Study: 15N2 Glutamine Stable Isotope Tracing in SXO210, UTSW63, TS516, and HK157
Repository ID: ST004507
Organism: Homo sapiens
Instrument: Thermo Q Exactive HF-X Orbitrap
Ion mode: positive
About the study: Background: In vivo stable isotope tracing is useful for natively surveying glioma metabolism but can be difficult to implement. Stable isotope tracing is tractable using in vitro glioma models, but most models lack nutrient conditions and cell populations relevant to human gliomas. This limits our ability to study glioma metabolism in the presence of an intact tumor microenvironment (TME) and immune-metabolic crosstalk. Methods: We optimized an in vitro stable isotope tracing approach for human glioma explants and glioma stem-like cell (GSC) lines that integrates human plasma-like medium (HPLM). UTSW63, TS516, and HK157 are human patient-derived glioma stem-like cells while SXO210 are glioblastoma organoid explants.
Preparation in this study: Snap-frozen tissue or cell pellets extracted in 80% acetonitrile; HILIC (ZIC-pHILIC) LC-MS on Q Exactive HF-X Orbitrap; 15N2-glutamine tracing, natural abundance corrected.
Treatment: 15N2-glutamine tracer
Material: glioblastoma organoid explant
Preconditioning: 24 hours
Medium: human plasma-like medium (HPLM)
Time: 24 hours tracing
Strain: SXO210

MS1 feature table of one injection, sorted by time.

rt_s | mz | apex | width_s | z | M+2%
560 | 324.999 | 4.1e4 | 33 | - | -
560 | 184.919 | 4.0e4 | 13 | - | -
560 | 72.081 | 4.0e4 | 31 | - | -
560 | 137.045 | 4.0e4 | 10 | - | -
560 | 100.039 | 3.9e4 | 58 | - | -
560 | 370.120 | 3.3e4 | 18 | - | -
562 | 272.971 | 3.9e4 | 14 | - | -
562 | 134.081 | 3.6e4 | 14 | - | -
562 | 698.250 | 3.2e4 | 10 | - | -
563 | 104.107 | 6.4e5 | 5 | - | -
563 | 132.076 | 6.2e5 | 5 | - | -
563 | 308.184 | 3.6e4 | 14 | - | -
564 | 124.087 | 6.5e5 | 27 | - | -
564 | 225.246 | 1.6e5 | 47 | - | -
564 | 140.118 | 5.6e4 | 13 | - | -
564 | 246.996 | 5.2e4 | 52 | - | -
565 | 194.117 | 2.0e5 | 10 | - | -
565 | 430.090 | 1.0e5 | 9 | - | -
565 | 122.107 | 5.7e4 | 9 | - | -
565 | 252.143 | 5.2e4 | 13 | - | -
565 | 391.282 | 4.7e4 | 23 | - | -
565 | 387.149 | 3.4e4 | 8 | - | -
565 | 126.066 | 3.0e4 | 8 | - | -
566 | 109.028 | 4.4e4 | 7 | - | -
566 | 73.028 | 3.7e4 | 13 | - | -
566 | 212.154 | 3.6e4 | 8 | - | -
566 | 204.097 | 3.0e4 | 14 | - | -
567 | 244.932 | 5.5e4 | 35 | - | -
567 | 326.998 | 4.2e4 | 13 | - | -
567 | 178.035 | 4.0e4 | 45 | - | -
567 | 414.978 | 3.3e4 | 13 | - | -
567 | 190.107 | 3.1e4 | 17 | - | -
567 | 252.169 | 3.1e4 | 7 | - | -
569 | 114.073 | 1.3e5 | 17 | - | -
569 | 242.642 | 7.8e4 | 5 | - | -
569 | 305.017 | 7.6e4 | 14 | - | -
569 | 432.278 | 5.8e4 | 10 | - | -
569 | 260.906 | 5.7e4 | 77 | - | -
569 | 166.086 | 4.6e4 | 18 | - | -
569 | 224.062 | 4.1e4 | 18 | - | -
570 | 349.006 | 1.4e5 | 12 | - | -
570 | 141.065 | 5.5e4 | 27 | - | -
570 | 102.034 | 5.1e4 | 17 | - | -
570 | 171.153 | 3.9e4 | 13 | - | -
571 | 212.100 | 2.5e5 | 30 | - | -
571 | 243.025 | 5.2e4 | 14 | - | -
571 | 194.081 | 4.5e4 | 23 | - | -
571 | 283.018 | 4.0e4 | 8 | - | -
571 | 263.203 | 3.5e4 | 18 | - | -
572 | 195.122 | 7.0e4 | 18 | - | -
572 | 296.101 | 4.6e4 | 33 | - | -
572 | 188.128 | 4.0e4 | 58 | - | -
573 | 382.875 | 5.9e4 | 55 | - | -
573 | 278.902 | 3.1e4 | 24 | - | -
574 | 83.060 | 5.2e4 | 20 | - | -
574 | 105.066 | 3.4e4 | 13 | - | -
574 | 266.150 | 3.1e4 | 7 | - | -
575 | 98.071 | 5.5e4 | 85 | - | -
575 | 208.117 | 4.4e4 | 10 | - | -
575 | 213.093 | 4.2e4 | 31 | - | -
575 | 137.071 | 3.1e4 | 30 | - | -
577 | 427.093 | 5.8e4 | 15 | - | -
577 | 188.092 | 5.7e4 | 6 | - | -
578 | 124.087 | 6.8e5 | 9 | - | -
578 | 132.076 | 3.8e5 | 5 | - | -
578 | 86.096 | 2.0e5 | 5 | - | -
578 | 74.061 | 6.1e4 | 35 | - | -
578 | 80.948 | 4.9e4 | 67 | - | -
578 | 86.071 | 4.8e4 | 53 | - | -
578 | 115.086 | 3.3e4 | 30 | - | -
578 | 231.143 | 3.1e4 | 27 | - | -
578 | 209.153 | 3.1e4 | 20 | - | -
579 | 199.180 | 1.7e5 | 183 | - | -
579 | 150.115 | 8.8e4 | 12 | - | -
579 | 244.128 | 5.2e4 | 17 | - | -
579 | 389.229 | 5.1e4 | 21 | - | -
579 | 518.898 | 4.1e4 | 33 | - | -
579 | 95.043 | 3.3e4 | 53 | - | -
579 | 329.159 | 3.0e4 | 7 | - | -
580 | 270.147 | 5.4e4 | 59 | - | -
580 | 156.990 | 4.7e4 | 35 | - | -
580 | 375.007 | 4.3e4 | 43 | - | -
580 | 227.183 | 4.1e4 | 23 | - | -
580 | 242.174 | 3.7e4 | 47 | - | -
580 | 186.112 | 3.2e4 | 6 | - | -
581 | 121.065 | 4.3e4 | 5 | - | -
582 | 130.050 | 6.2e4 | 27 | - | -
582 | 294.876 | 4.5e4 | 65 | - | -
582 | 155.154 | 3.5e4 | 14 | - | -
584 | 132.076 | 1.5e5 | 13 | - | -
584 | 240.093 | 4.2e4 | 23 | - | -
585 | 122.084 | 2.2e5 | 14 | - | -
585 | 241.154 | 5.3e4 | 18 | - | -
585 | 432.084 | 3.7e4 | 15 | - | -
585 | 215.102 | 3.2e4 | 9 | - | -
586 | 122.085 | 1.5e5 | 7 | - | -
586 | 212.154 | 3.9e4 | 7 | - | -
587 | 246.996 | 4.4e4 | 62 | - | -
587 | 200.127 | 4.1e4 | 60 | - | -
587 | 196.117 | 4.1e4 | 8 | - | -
